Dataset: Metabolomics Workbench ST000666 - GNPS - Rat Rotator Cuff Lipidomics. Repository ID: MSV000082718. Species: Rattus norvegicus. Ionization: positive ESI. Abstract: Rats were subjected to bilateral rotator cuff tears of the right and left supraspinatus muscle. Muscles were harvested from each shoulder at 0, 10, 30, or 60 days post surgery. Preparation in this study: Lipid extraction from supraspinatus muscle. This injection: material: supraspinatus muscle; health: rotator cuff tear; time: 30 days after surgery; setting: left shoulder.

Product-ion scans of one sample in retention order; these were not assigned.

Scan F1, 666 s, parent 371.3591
strong (>30%): 371.3587 195.0352
medium (5-30%): 329.0079 310.9966 268.9485 116.9675
weak (<5%): 355.0703 353.0431 184.8543 162.1353 161.1314 149.1291 148.1195 147.1154

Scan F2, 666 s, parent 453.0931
strong (>30%): 371.3593 259.0649 217.0173
medium (5-30%): 453.0925 371.0540 195.0359
weak (<5%): 329.0055

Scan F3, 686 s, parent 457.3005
strong (>30%): 457.3038 396.9899 314.9864
medium (5-30%): 399.2502 396.9166 355.0055 332.9967 263.0812 238.9989 59.0635
weak (<5%): 371.0548 221.0884 217.0186 195.0365

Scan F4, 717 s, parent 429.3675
strong (>30%): 429.3723 371.0544
medium (5-30%): 195.0355 165.0905
weak (<5%): 401.3437 329.0080 310.9973 235.0673 219.1384 205.1219 191.1062 177.0908 163.1116 149.0953

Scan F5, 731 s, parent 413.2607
strong (>30%): 413.2666 311.0145 293.0038 269.0040 250.9933 219.0225 217.0176
medium (5-30%): 371.0555 353.0613 329.0237 287.0148 232.9828 218.0212 148.8879

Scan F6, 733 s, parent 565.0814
strong (>30%): 371.0548
medium (5-30%): 565.0837 329.0076 310.9972 195.0355

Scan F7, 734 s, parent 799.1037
strong (>30%): 605.0760 411.0470 217.0175
medium (5-30%): 799.1053 587.0571 371.0547
weak (<5%): 781.0837

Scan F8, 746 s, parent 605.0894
strong (>30%): 411.0465 217.0177
medium (5-30%): 587.0558
weak (<5%): 429.0452

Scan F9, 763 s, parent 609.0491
strong (>30%): 393.0365
medium (5-30%): 609.0485 314.9980 217.0174

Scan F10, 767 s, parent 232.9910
strong (>30%): 232.9912 146.8730
medium (5-30%): 215.0022 172.9548 148.8896
weak (<5%): 217.0183 191.0052 173.9902 173.0355 172.9873 164.8874

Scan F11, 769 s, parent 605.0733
strong (>30%): 411.0471 217.0175
medium (5-30%): 605.0734
weak (<5%): 587.0538

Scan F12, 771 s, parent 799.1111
strong (>30%): 605.0735 411.0470 217.0177
medium (5-30%): 799.1059 781.0857 587.0557

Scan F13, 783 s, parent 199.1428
strong (>30%): 199.1425 158.0114 157.0963 98.9754
medium (5-30%): 181.1123 180.9769 176.0225 175.9844 157.9739 157.0788 140.0019
weak (<5%): 71.9531 57.9376 56.9678

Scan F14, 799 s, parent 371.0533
strong (>30%): 371.0540 195.0355
medium (5-30%): 353.0434 329.0071 310.9959 268.9487 184.8548 116.9687
weak (<5%): 159.0152

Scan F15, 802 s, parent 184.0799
strong (>30%): 184.0804 161.0654 143.0555 142.0357 124.0252 111.0042 101.0095 82.9989
medium (5-30%): 143.0207 119.0197 101.9495 101.1093 84.0828 59.0638

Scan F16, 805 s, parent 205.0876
strong (>30%): 205.0852 163.0632 148.1126 145.0511
medium (5-30%): 190.1491 188.9761 188.0996 149.0218 103.0070

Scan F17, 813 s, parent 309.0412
strong (>30%): 279.0935 219.0583
medium (5-30%): 279.1605 279.1192 201.0460 177.0076 158.9965 149.0222 59.0640
weak (<5%): 236.9496 230.9359 219.0137 196.9199 173.0534

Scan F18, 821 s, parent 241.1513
strong (>30%): 140.0012 98.9756
medium (5-30%): 200.0589 200.0230 181.0272 180.9776 177.0428 177.0060 159.0325 158.9957 158.0118 116.9856
weak (<5%): 198.9879 71.9533

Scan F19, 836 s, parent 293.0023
strong (>30%): 274.9752 269.0043 250.9939 232.9828 148.8886 146.8729
medium (5-30%): 287.0153 256.9655 214.9553 173.1284 172.9416 166.8993
weak (<5%): 237.1104 190.9550
